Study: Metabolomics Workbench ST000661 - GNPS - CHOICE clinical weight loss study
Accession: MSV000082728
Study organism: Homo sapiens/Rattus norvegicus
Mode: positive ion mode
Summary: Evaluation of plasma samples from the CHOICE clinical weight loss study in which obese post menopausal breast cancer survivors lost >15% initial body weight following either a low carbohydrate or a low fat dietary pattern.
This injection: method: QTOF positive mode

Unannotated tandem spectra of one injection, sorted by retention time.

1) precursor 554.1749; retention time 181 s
Top (> 50 %): 355.0660 / 371.1003
High (15–50 %): 266.9998 / 281.0509 / 554.1779
Mid (4–15 %): 184.0755 / 207.0368 / 223.0568 / 223.0700 / 297.0904 / 341.0250

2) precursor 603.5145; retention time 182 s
Top (> 50 %): 603.5174
High (15–50 %): 323.2745 / 435.1659
Mid (4–15 %): 409.3041 / 409.3253
Low (≤ 4 %): 59.0662 / 59.0751 / 81.0211 / 183.0500 / 195.0319 / 217.0169 / 218.0183 / 220.1689 / 221.1694 / 222.1723 / 228.9969 / 229.0102 / 250.1643 / 250.1741 / 267.1754 / 322.2586 / 363.3155 / 408.3036 / 408.3284 / 543.3298 / 543.3528 / 545.2764 / 545.2978 / 562.3806

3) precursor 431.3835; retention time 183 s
Top (> 50 %): 195.0358 / 237.0824
High (15–50 %): 116.9687
Low (≤ 4 %): 134.9781 / 431.3791

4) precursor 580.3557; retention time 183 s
Top (> 50 %): 195.0361
High (15–50 %): 580.3585
Mid (4–15 %): 116.9681 / 386.2385
Low (≤ 4 %): 539.2198

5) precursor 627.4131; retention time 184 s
Top (> 50 %): 219.1748 / 627.4091
Mid (4–15 %): 219.1978 / 434.3726 / 610.2239 / 610.3913
Low (≤ 4 %): 195.0378 / 299.2329 / 610.4488

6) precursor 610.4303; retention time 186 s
Top (> 50 %): 417.3725 / 610.4251
High (15–50 %): 151.0749 / 221.0862 / 266.9966 / 355.0706 / 416.2180 / 434.3678 / 557.3881
Mid (4–15 %): 175.0780 / 400.9763 / 416.2034 / 441.3694 / 482.3550 / 482.3930
Low (≤ 4 %): 167.0739 / 175.0702

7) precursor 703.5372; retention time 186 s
Top (> 50 %): 703.5323
High (15–50 %): 184.0727 / 509.2980
Mid (4–15 %): 643.4739
Low (≤ 4 %): 509.3138

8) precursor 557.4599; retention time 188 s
Top (> 50 %): 557.4608
High (15–50 %): 521.4282
Mid (4–15 %): 195.0376 / 539.4553
Low (≤ 4 %): 213.0398

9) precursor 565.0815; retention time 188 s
Top (> 50 %): 371.0546
High (15–50 %): 195.0357 / 329.0073
Mid (4–15 %): 116.9685 / 310.9973 / 565.0805
Low (≤ 4 %): 184.8563 / 268.9527 / 353.0442

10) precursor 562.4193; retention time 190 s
Top (> 50 %): 217.0171
High (15–50 %): 218.0197 / 562.4180
Mid (4–15 %): 367.2753 / 368.2828 / 502.2658 / 521.2452

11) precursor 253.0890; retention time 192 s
Top (> 50 %): 116.9687 / 195.0363
High (15–50 %): 59.0639
Mid (4–15 %): 88.9375 / 134.9800 / 253.0900
Low (≤ 4 %): 114.9535 / 152.9885

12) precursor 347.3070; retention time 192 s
Top (> 50 %): 329.2926
High (15–50 %): 255.2641 / 329.2562 / 347.3020
Mid (4–15 %): 57.0737 / 58.0744 / 69.0716 / 95.1001 / 195.0278 / 254.2576
Low (≤ 4 %): 55.0578 / 69.0874 / 71.0867 / 95.0887 / 98.1050
